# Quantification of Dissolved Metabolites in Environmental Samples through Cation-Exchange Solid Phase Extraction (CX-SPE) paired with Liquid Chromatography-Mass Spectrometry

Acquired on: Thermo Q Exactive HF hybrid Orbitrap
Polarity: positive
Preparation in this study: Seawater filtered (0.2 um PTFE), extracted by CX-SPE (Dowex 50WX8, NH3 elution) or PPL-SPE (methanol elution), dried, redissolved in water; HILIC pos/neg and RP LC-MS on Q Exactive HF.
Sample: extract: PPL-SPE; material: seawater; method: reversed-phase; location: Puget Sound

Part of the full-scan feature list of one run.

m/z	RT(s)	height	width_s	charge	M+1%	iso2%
250.956	45	8.4e4	9	-	-	-
173.916	46	2.6e5	6	-	-	-
227.975	46	2.1e5	10	-	-	-
172.038	46	1.1e5	7	-	-	-
350.862	46	8.9e4	5	-	-	-
157.935	46	6.8e4	9	-	-	-
194.139	46	6.5e4	3	-	-	-
163.003	46	3.0e5	5	-	-	-
249.937	46	2.0e5	8	-	-	-
178.144	46	1.0e5	5	-	-	-
133.065	46	8.1e4	6	-	-	-
169.960	46	7.2e4	8	-	-	-
317.932	46	7.0e4	4	-	-	-
94.046	46	3.7e5	9	-	-	-
270.905	46	3.2e5	5	-	-	-
124.041	46	2.9e5	9	-	-	-
222.961	46	2.6e5	7	-	-	-
215.994	46	2.6e5	5	-	-	-
212.932	46	1.9e5	4	-	-	-
190.848	46	1.6e5	5	-	-	-
240.927	46	1.6e5	4	-	-	-
175.913	46	1.5e5	6	-	-	-
167.982	46	9.8e4	10	-	-	-
152.017	46	9.4e4	12	-	-	-
127.112	46	8.7e4	12	-	-	-
94.546	46	8.3e4	5	-	-	-
238.068	46	8.3e4	10	-	-	-
220.155	46	8.2e4	5	-	-	-
101.026	46	7.9e4	9	-	-	-
216.940	46	7.4e4	6	-	-	-
121.102	46	6.4e4	5	-	-	-
164.067	47	4.0e5	8	1	16	-
172.019	47	3.6e5	9	-	-	-
127.073	47	2.7e5	6	-	-	-
137.990	47	2.4e5	5	-	-	-
144.024	47	1.9e5	9	-	-	-
454.978	47	1.8e5	2	-	-	-
194.975	47	1.3e5	9	-	-	-
111.021	47	1.3e5	8	-	-	-
177.017	47	1.2e5	10	-	-	-
214.943	47	1.2e5	5	-	-	-
151.950	47	1.1e5	10	-	-	-
116.977	47	8.8e4	9	-	-	-
251.934	47	8.7e4	2	-	-	-
95.044	47	8.5e4	8	-	-	-
333.910	47	8.4e4	5	-	-	-
139.987	47	8.3e4	5	-	-	-
265.910	47	7.9e4	4	-	-	-
98.061	47	7.4e4	12	-	-	-
261.095	47	7.4e4	4	-	-	-
143.920	47	7.2e4	4	-	-	-
112.007	47	7.0e4	8	-	-	-
100.025	47	4.3e5	10	-	-	-
194.966	47	3.8e5	4	-	-	-
190.980	47	3.3e5	9	-	-	-
156.984	47	2.8e5	8	-	-	-
187.058	47	2.6e5	4	-	-	-
315.096	47	2.6e5	7	-	-	-
231.971	47	2.5e5	4	-	-	-
174.954	47	2.2e5	8	-	-	-
136.001	47	2.2e5	5	-	-	-
192.976	47	2.1e5	9	-	-	-
423.020	47	1.7e5	5	-	-	-
413.035	47	1.7e5	4	-	-	-
267.956	47	1.6e5	7	-	-	-
516.969	47	1.6e5	3	-	-	-
217.535	47	1.5e5	4	-	-	-
115.958	47	1.5e5	7	-	-	-
136.994	47	1.4e5	6	-	-	-
208.040	47	1.2e5	8	-	-	-
202.918	47	1.2e5	5	-	-	-
431.001	47	1.2e5	3	-	-	-
421.031	47	1.2e5	3	-	-	-
122.547	47	9.8e4	6	-	-	-
144.982	47	9.6e4	10	-	-	-
158.981	47	9.5e4	7	-	-	-
162.034	47	9.2e4	10	-	-	-
144.037	47	9.2e4	6	-	-	-
512.937	47	8.9e4	1	-	-	-
122.097	47	8.1e4	9	-	-	-
416.052	47	7.7e4	3	-	-	-
204.995	47	7.5e4	8	-	-	-
186.185	47	7.1e4	8	-	-	-
117.955	47	7.1e4	2	-	-	-
159.932	47	6.4e4	6	-	-	-
218.529	47	3.1e5	4	-	-	-
149.953	47	2.0e5	10	-	-	-
225.524	47	1.6e5	5	-	-	-
222.550	47	1.5e5	4	-	-	-
232.527	47	1.4e5	4	-	-	-
133.968	47	1.1e5	8	-	-	-
174.995	47	1.1e5	2	-	-	-
137.998	47	8.6e4	4	-	-	-
110.522	47	8.0e4	7	-	-	-
274.923	47	8.0e4	8	-	-	-
395.025	48	1.4e5	4	-	-	-
161.050	48	1.3e5	5	-	-	-
195.027	48	1.1e5	3	-	-	-
198.011	48	8.0e4	6	-	-	-
166.065	48	6.4e4	6	-	-	-
122.060	48	3.2e5	55	-	-	-
107.086	48	1.1e5	12	-	-	-
151.112	48	8.5e4	12	-	-	-
122.028	48	7.1e4	7	-	-	-
147.035	48	7.0e4	6	-	-	-
199.170	48	6.8e4	6	-	-	-
246.134	48	6.4e4	5	-	-	-
180.073	48	2.7e5	8	-	-	-
171.055	48	2.2e5	12	-	-	-
198.001	48	1.9e5	8	-	-	-
155.107	48	1.2e5	12	-	-	-
135.044	48	9.6e4	12	-	-	-
202.029	48	9.2e4	3	-	-	-
213.983	48	9.1e4	5	-	-	-
152.997	48	9.0e4	4	-	-	-
189.959	48	8.1e4	5	-	-	-
153.949	48	7.7e4	8	-	-	-
172.108	48	6.8e4	5	-	-	-
352.059	49	4.1e5	5	-	-	-
473.006	49	3.2e5	4	-	-	-
229.043	49	2.3e5	4	-	-	-
216.518	49	1.9e5	6	-	-	-
494.987	49	1.8e5	5	-	-	-
190.144	49	1.4e5	6	-	-	-
208.530	49	1.4e5	4	-	-	-
432.030	49	1.4e5	5	-	-	-
391.285	49	1.3e5	13	-	-	-
174.034	49	1.3e5	4	-	-	-
167.963	49	1.2e5	8	-	-	-
163.076	49	6.7e4	9	-	-	-
141.047	49	4.3e5	5	-	-	-
173.030	49	3.5e5	9	-	-	-
237.032	49	3.4e5	4	2	21	-
209.965	49	3.4e5	10	-	-	-
157.047	49	2.6e5	11	-	-	-
111.040	49	2.3e5	8	-	-	-
148.039	49	1.9e5	18	-	-	-
262.050	49	1.2e5	8	-	-	-
157.086	49	1.0e5	8	-	-	-
222.551	49	9.3e4	3	-	-	-
149.060	49	7.0e4	6	-	-	-
374.041	49	6.9e4	4	-	-	-
221.008	49	1.8e5	10	-	-	-
163.133	49	1.0e5	12	-	-	-
100.040	49	9.5e4	12	-	-	-
115.964	49	8.1e4	7	-	-	-
125.082	49	7.1e4	5	-	-	-
222.134	49	6.9e4	4	-	-	-
179.154	49	6.6e4	4	-	-	-
111.056	50	8.7e4	12	-	-	-
138.066	50	6.5e4	4	-	-	-
155.082	50	1.7e5	7	-	-	-
171.993	50	1.7e5	7	-	-	-
102.536	50	1.3e5	5	-	-	-
235.907	50	1.1e5	9	-	-	-
142.052	50	7.2e4	2	-	-	-
195.077	50	7.0e4	3	-	-	-
245.936	50	1.1e5	10	-	-	-
191.054	50	8.4e4	2	-	-	-
126.990	50	7.6e4	8	-	-	-
113.108	50	7.2e4	3	-	-	-
347.145	50	6.7e4	4	-	-	-
152.046	50	6.5e4	3	-	-	-
330.059	50	1.8e5	8	-	-	-
130.098	50	1.8e5	6	-	-	-
136.062	50	1.4e5	3	-	-	-
320.075	50	1.2e5	8	-	-	-
175.050	50	1.2e5	11	-	-	-
99.532	50	1.1e5	7	-	-	-
130.065	50	1.0e5	13	-	-	-
124.048	50	6.7e4	9	-	-	-
192.160	51	2.0e5	7	-	-	-
157.083	51	1.5e5	4	-	-	-
130.967	51	1.1e5	7	-	-	-
139.982	51	1.0e5	6	-	-	-
118.035	51	1.0e5	9	-	-	-
149.035	51	6.5e4	5	-	-	-
188.062	51	3.6e5	6	-	-	-
260.002	51	1.9e5	4	-	-	-
199.988	51	1.7e5	6	-	-	-
207.985	51	1.7e5	8	-	-	-
236.985	51	1.6e5	6	-	-	-
132.004	51	1.6e5	10	-	-	-
147.031	51	1.4e5	7	-	-	-
339.069	51	9.8e4	7	-	-	-
155.054	51	8.5e4	1	-	-	-
259.148	51	3.9e5	6	-	-	-
148.977	51	1.4e5	7	-	-	-
278.027	51	1.1e5	7	-	-	-
159.055	51	1.1e5	12	-	-	-
122.020	52	4.5e5	9	-	-	-
160.023	52	1.6e5	167	-	-	-
128.951	52	1.2e5	6	-	-	-
273.127	52	9.7e4	8	-	-	-
185.024	52	8.3e4	10	-	-	-
311.928	52	7.8e4	5	-	-	-
223.097	52	7.1e4	9	-	-	-
226.053	52	2.1e5	189	-	-	-
131.930	52	1.5e5	9	-	-	-
99.513	52	1.0e5	6	-	-	-
